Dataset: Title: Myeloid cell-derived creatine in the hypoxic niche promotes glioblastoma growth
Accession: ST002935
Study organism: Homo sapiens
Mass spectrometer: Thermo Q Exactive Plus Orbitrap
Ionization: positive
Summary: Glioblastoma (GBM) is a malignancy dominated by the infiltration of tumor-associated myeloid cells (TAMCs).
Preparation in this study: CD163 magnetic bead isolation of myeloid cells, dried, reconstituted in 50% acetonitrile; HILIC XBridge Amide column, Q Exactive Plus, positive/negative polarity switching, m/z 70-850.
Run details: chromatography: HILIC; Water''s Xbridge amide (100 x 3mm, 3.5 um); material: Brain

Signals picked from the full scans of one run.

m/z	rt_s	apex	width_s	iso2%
129.1022	623	2.5e5	14	-
527.1426	625	1.8e6	12	-
398.0882	625	1.7e6	12	-
213.0222	625	1.7e6	14	-
295.0250	625	1.5e6	17	-
191.0311	625	8.8e5	14	-
505.1603	625	8.4e5	12	-
480.0910	625	8.1e5	8	-
152.0317	625	7.8e5	14	-
151.0477	625	7.4e5	15	-
246.0323	625	7.1e5	15	-
381.0726	625	6.0e5	8	-
439.0281	625	5.4e5	10	-
609.1451	625	4.8e5	10	-
336.0015	625	4.0e5	12	-
352.9595	625	3.8e5	17	-
104.0083	625	2.8e5	14	-
601.0551	627	2.1e6	14	-
605.1003	627	1.5e6	10	-
378.0683	627	1.1e6	19	-
192.0372	627	1.0e6	12	-
683.0560	627	8.9e5	14	-
405.1366	627	8.2e5	12	-
453.0229	627	8.1e5	12	-
379.0070	627	7.9e5	12	-
357.0253	627	6.9e5	15	-
687.1009	627	6.2e5	8	-
275.0589	627	6.2e5	10	-
147.9980	627	5.1e5	17	-
236.1127	627	2.9e5	19	-
448.1426	629	1.8e6	12	-
346.1093	629	1.6e6	8	-
450.0942	629	1.6e6	12	-
186.9864	629	1.5e6	14	-
564.0731	629	1.4e6	12	-
486.1154	629	1.3e6	8	-
532.0975	629	1.2e6	10	-
123.0552	629	1.0e6	25	-
646.0755	629	9.9e5	10	-
614.0989	629	8.1e5	10	-
765.0587	629	5.8e5	14	-
482.0705	631	2.4e6	10	-
247.9906	631	1.6e6	15	-
216.0145	631	1.4e6	15	-
345.0754	631	1.4e6	14	-
495.1156	631	1.3e6	8	-
445.0884	631	1.2e6	8	-
157.0738	631	1.0e6	14	-
201.0380	631	6.7e5	10	-
179.0556	631	6.5e5	10	-
194.0326	631	6.1e5	14	-
527.0918	631	6.1e5	8	-
608.1035	631	5.7e5	15	-
350.0304	631	5.6e5	8	-
88.0393	631	3.5e5	14	-
377.0915	633	1.7e6	10	-
110.0713	633	1.7e6	12	-
457.1428	633	1.1e6	10	-
304.0254	633	9.4e5	12	-
489.1198	633	8.8e5	10	-
150.0073	633	8.7e5	10	-
536.0928	633	7.1e5	12	-
240.0331	633	6.2e5	19	-
469.3279	633	5.8e5	43	-
523.0473	635	2.1e6	15	-
491.0707	635	2.1e6	12	-
526.1011	635	1.7e6	15	-
354.0757	635	1.7e6	14	-
404.0622	635	1.5e6	8	-
329.9935	635	1.4e6	17	-
431.0730	635	1.3e6	10	-
573.0735	635	1.3e6	12	-
454.0887	635	1.3e6	10	-
605.0495	635	1.2e6	15	-
241.0672	635	1.2e6	14	-
192.9985	635	1.2e6	17	-
537.1946	635	1.1e6	10	-
486.0657	635	1.0e6	8	-
315.9989	635	1.0e6	15	-
655.0763	635	9.2e5	12	-
171.9957	635	8.9e5	15	-
218.0010	635	7.3e5	14	-
481.1001	635	6.9e5	8	-
434.1272	635	6.7e5	10	-
513.0762	635	6.4e5	8	-
411.9965	635	5.4e5	15	-
459.0948	635	4.6e5	10	-
458.0846	635	4.1e5	10	-
436.0787	635	4.1e5	12	-
151.0107	635	4.0e5	12	-
337.9806	637	2.3e6	17	-
218.0511	637	2.2e6	17	-
300.0039	637	1.4e6	17	-
190.0063	637	1.3e6	15	-
687.0516	637	1.2e6	10	-
155.0425	637	1.1e6	15	-
64.0141	637	8.7e5	39	-
382.0068	637	6.6e5	17	-
272.0082	637	5.9e5	29	-
275.0014	637	5.3e5	10	-
493.9997	637	4.0e5	14	-
175.0453	637	3.4e5	35	-
550.0581	639	1.5e6	12	-
632.0604	639	1.1e6	12	-
229.0252	639	9.6e5	39	-
147.0159	639	4.2e5	10	-
248.0617	639	3.9e5	12	-
78.0314	639	2.9e5	10	-
724.0333	641	1.7e6	14	-
468.0550	641	1.6e6	14	-
331.0599	641	1.3e6	12	-
419.9833	641	1.0e6	14	-
714.0624	641	8.0e5	8	-
244.0531	641	7.4e5	39	-
370.0715	641	7.2e5	17	-
562.0072	641	6.5e5	17	-
464.0100	641	6.0e5	15	-
242.0372	641	5.4e5	35	-
87.0553	641	4.8e5	12	-
332.1056	641	4.7e5	8	-
357.0041	641	4.0e5	14	-
669.0422	643	2.0e6	10	-
269.0132	643	1.9e6	15	-
250.1025	643	1.8e6	14	-
104.9886	643	1.7e6	37	-
216.0217	643	1.6e6	43	-
751.0432	643	1.3e6	10	-
610.0546	643	1.2e6	23	-
281.0098	643	1.2e6	8	-
583.9903	643	1.0e6	14	-
806.0359	643	9.3e5	10	-
833.0480	643	8.1e5	8	-
258.0689	643	7.6e5	41	-
692.0563	643	6.6e5	23	-
226.0796	643	5.8e5	12	-
326.0560	643	5.6e5	35	-
199.0065	643	5.2e5	12	-
343.0354	643	4.7e5	14	-
242.9615	643	4.6e5	25	-
327.0143	643	4.3e5	14	-
546.0129	643	4.2e5	14	-
162.0500	645	1.6e6	44	-
530.9814	645	1.2e6	21	-
664.9968	645	1.2e6	23	-
160.0343	645	1.2e6	43	-
106.0393	645	7.5e5	41	-
348.0897	645	7.1e5	19	-
383.1168	645	6.0e5	12	-
319.0480	645	6.0e5	10	-
246.9509	645	5.7e5	39	-
210.0500	645	5.4e5	39	-
105.0385	645	5.2e5	12	-
75.4445	645	3.3e5	10	-
268.9864	646	2.3e6	21	-
135.0028	646	2.2e6	43	-
176.0657	646	2.2e6	43	-
567.9888	646	2.0e6	10	-
526.9879	646	1.8e6	17	-
62.9819	646	1.7e6	29	-
104.9883	646	1.0e6	27	-
64.0180	646	9.8e5	27	-
608.9902	646	9.4e5	12	-
162.9508	646	8.0e5	35	-
649.9906	646	7.8e5	15	-
66.3333	646	7.7e5	17	-
299.0085	646	7.7e5	31	-
278.9440	646	6.8e5	25	-
268.9748	646	6.8e5	10	-
731.9935	646	4.8e5	8	-
144.9845	646	3.4e5	33	-
702.9735	648	2.0e6	17	-
220.0667	648	2.0e6	15	-
244.9540	648	1.9e6	21	-
506.0373	648	1.7e6	23	-
298.0245	648	1.5e6	41	-
434.9835	648	1.2e6	21	-
612.9832	648	8.7e5	25	-
384.0728	648	8.6e5	12	-
326.9567	648	7.7e5	23	-
866.9781	648	7.5e5	15	-
217.0058	648	6.9e5	27	-
670.0428	648	6.3e5	12	-
752.0437	648	6.1e5	15	-
367.9784	648	5.9e5	23	-
368.0409	648	5.3e5	10	-
240.9671	648	5.2e5	33	-
424.0334	650	2.0e6	17	-
379.0154	650	1.9e6	17	-
302.0697	650	8.8e5	17	-
367.1206	650	7.2e5	10	-
206.0398	650	6.8e5	29	-
380.0278	650	6.7e5	19	-
212.9720	650	6.5e5	19	-
638.0110	650	5.2e5	17	-
368.9725	650	3.8e5	19	-
198.0849	652	2.4e6	21	-
448.9782	652	2.0e6	23	-
176.1030	652	1.6e6	25	-
132.0031	652	1.3e6	44	-
293.9628	652	8.3e5	23	-
351.0236	652	7.7e5	12	-
408.9596	652	6.6e5	23	-
250.9492	652	6.1e5	21	-
198.0889	652	5.9e5	14	-
310.0249	652	5.9e5	23	-
429.0614	652	5.7e5	10	-
87.7489	652	4.5e5	19	-
346.1206	652	4.5e5	8	-
704.4970	652	4.3e5	8	-
194.0220	652	3.7e5	23	-
582.9945	654	2.1e6	19	-
264.1182	654	2.1e6	15	-
106.9715	654	1.3e6	33	-
565.9787	654	1.2e6	15	-
543.9982	654	1.2e6	15	-
67.2485	654	8.9e5	29	-
746.9987	654	8.8e5	17	-
540.4931	654	8.7e5	12	-
227.9912	654	8.3e5	21	-
647.9806	654	7.8e5	15	-
192.0207	654	7.2e5	10	-
401.9732	654	6.6e5	15	-
390.9938	654	5.7e5	15	-
340.0717	654	5.7e5	33	-
788.0253	656	2.3e6	14	-
461.9945	656	1.5e6	14	-
651.0307	656	1.4e6	12	-
784.9749	656	1.2e6	17	-
64.0176	656	1.2e6	27	-
729.9831	656	1.2e6	12	-
581.4939	656	7.9e5	12	-
733.0339	656	7.4e5	12	-
65.0129	656	6.1e5	37	-
337.9893	656	5.9e5	21	-
815.0351	656	5.8e5	10	-
186.9778	656	5.7e5	14	-
418.0045	656	5.1e5	12	-
62.4864	656	3.4e5	19	-
187.0054	658	2.4e6	12	-
569.0291	658	2.3e6	14	-
445.9998	658	2.3e6	8	-
336.0015	658	2.1e6	15	-
528.0034	658	1.5e6	8	-
282.9776	658	1.1e6	8	-
104.9878	658	8.9e5	10	-
311.9829	658	8.2e5	15	-
82.0263	658	7.8e5	44	-
210.9564	658	5.4e5	10	-
319.9700	658	4.7e5	12	-
294.1057	658	3.1e5	12	-
207.9982	660	1.7e6	8	-
229.9801	660	1.5e6	12	-
339.0770	660	1.3e6	8	-
239.9829	660	1.3e6	8	-
200.9746	660	1.2e6	12	-
104.9972	660	9.1e5	17	-
64.0179	660	7.8e5	15	-
147.9981	660	7.0e5	23	-
241.0169	660	6.8e5	8	-
154.0585	660	4.3e5	10	-
325.0615	662	2.3e6	8	-
265.1116	662	1.8e6	19	-
524.0449	662	1.3e6	6	-
171.0763	662	8.4e5	8	-
102.0549	662	8.1e5	14	-
112.0869	662	7.6e5	8	-
376.9912	662	7.3e5	8	-
179.0618	662	5.3e5	6	-
234.0460	662	3.5e5	14	-
132.0656	662	2.8e5	235	-
235.0800	664	1.6e6	12	-
146.1175	664	1.2e6	17	-
215.9644	664	5.9e5	10	-
146.1651	664	5.7e5	8	-
334.0117	664	5.1e5	8	-
261.9909	664	5.0e5	10	-
355.9939	664	4.8e5	8	-
553.9920	664	4.4e5	12	-
195.1127	664	4.0e5	6	-
384.1146	664	3.9e5	8	-
289.1391	664	2.5e5	14	-
159.0763	664	2.4e5	15	-
365.1048	664	2.3e5	8	-
179.0056	664	2.3e5	15	-
235.9672	664	2.3e5	8	-
375.2233	664	2.1e5	19	-
276.1074	664	1.3e5	29	-
510.0292	666	1.6e6	12	-
133.0608	666	1.4e6	27	-
532.0113	666	7.8e5	10	-
370.9836	666	6.2e5	19	-
665.0476	666	3.8e5	14	-
709.0092	666	1.9e5	12	-
305.1567	666	1.6e5	39	-
565.5555	666	1.3e5	14	-
266.0872	666	7.7e4	29	-
262.1284	668	1.7e6	8	-
134.0388	668	1.3e6	12	-
212.0640	668	1.0e6	14	-
349.0017	668	9.3e5	19	-
157.0737	668	8.6e5	15	-
488.0472	668	7.7e5	14	-
168.1130	668	5.1e5	14	-
246.1811	668	4.9e5	12	-
291.1661	668	4.6e5	12	-
129.0658	668	4.0e5	21	-
151.0614	668	4.0e5	27	-
168.0766	668	3.8e5	14	-
643.0655	668	3.8e5	12	-
277.1139	668	3.5e5	12	-
261.1308	668	3.3e5	33	-
229.1410	668	3.0e5	12	-
173.0556	668	2.8e5	8	-
251.0541	668	2.6e5	14	-
293.0840	668	2.6e5	12	-
290.1344	668	2.3e5	10	-
217.1545	668	2.2e5	10	-
131.1179	668	2.1e5	86	-
357.2125	668	2.0e5	14	-
140.0818	668	1.7e5	23	-
139.0978	668	1.7e5	15	-
199.1077	668	1.3e5	52	-
190.0821	670	2.0e6	10	-
169.0971	670	1.8e6	17	-
311.0459	670	1.5e6	15	-
110.0713	670	1.3e6	15	-
123.0552	670	1.2e6	17	-
170.0922	670	7.3e5	14	-
498.2557	670	5.2e5	12	-
357.2490	670	3.5e5	14	-
236.1127	670	3.1e5	12	-
134.0337	670	3.0e5	10	-
259.1288	670	2.8e5	15	-
214.0954	670	2.4e5	8	-
311.0330	670	2.2e5	10	-
253.1295	670	2.2e5	8	-
94.0525	670	2.2e5	27	-
309.1288	670	1.9e5	10	-
228.0380	670	1.6e5	8	-
270.1445	670	1.4e5	12	-
317.2179	670	1.4e5	17	-
97.0760	670	1.3e5	47	-
240.1341	670	9.1e4	23	-
61.0287	670	7.4e4	12	-
157.0607	672	2.4e6	14	-
74.0236	672	1.5e6	14	-
374.2394	672	1.3e6	12	-
229.1545	672	1.2e6	31	-
310.1759	672	1.1e6	14	-
245.1131	672	1.0e6	15	-
135.0419	672	1.0e6	14	-
228.0977	672	1.0e6	10	-
150.1124	672	9.7e5	15	-
347.1556	672	8.7e5	10	-
205.1181	672	8.0e5	12	-
156.0266	672	7.4e5	10	-
260.1353	672	7.3e5	12	-
220.1178	672	6.9e5	10	-
217.1045	672	4.9e5	29	-
222.1724	672	4.7e5	12	-
194.1023	672	4.7e5	14	-
247.1291	672	3.5e5	12	-
289.0639	672	3.5e5	10	-
305.0290	672	2.9e5	12	-
115.0632	672	2.8e5	76	-
345.1875	672	2.7e5	10	-
369.1376	672	2.7e5	10	-
111.0553	672	2.6e5	15	-
172.0006	672	2.5e5	10	-
127.1229	672	2.1e5	19	-
284.1239	672	2.1e5	8	-
115.0502	672	1.8e5	14	-
289.0515	672	1.8e5	10	-
274.1031	672	1.7e5	10	-
287.1344	672	1.7e5	14	-
222.0970	672	1.6e5	10	-
158.0964	672	1.4e5	86	-
76.0757	672	1.2e5	31	-
271.1397	672	1.2e5	8	-
75.0634	672	1.1e5	21	-
116.0663	672	9.2e4	64	-
147.0763	674	2.5e6	15	-
134.0403	674	1.8e6	12	-
134.0501	674	1.8e6	14	-
270.1196	674	1.4e6	12	-
331.2084	674	9.8e5	12	-
327.1408	674	8.7e5	10	-
258.1098	674	5.5e5	12	-
288.1187	674	4.3e5	10	-
204.1231	674	3.1e5	23	-
258.1560	674	2.8e5	10	-
182.0923	674	2.6e5	17	-
175.1190	674	2.6e5	31	-
113.1073	674	2.5e5	41	-
105.0739	674	2.4e5	47	-
220.0927	674	2.3e5	12	-
290.1820	674	2.2e5	10	-
219.0975	674	2.1e5	19	-
327.0198	674	2.1e5	17	-
142.0862	674	1.9e5	123	-
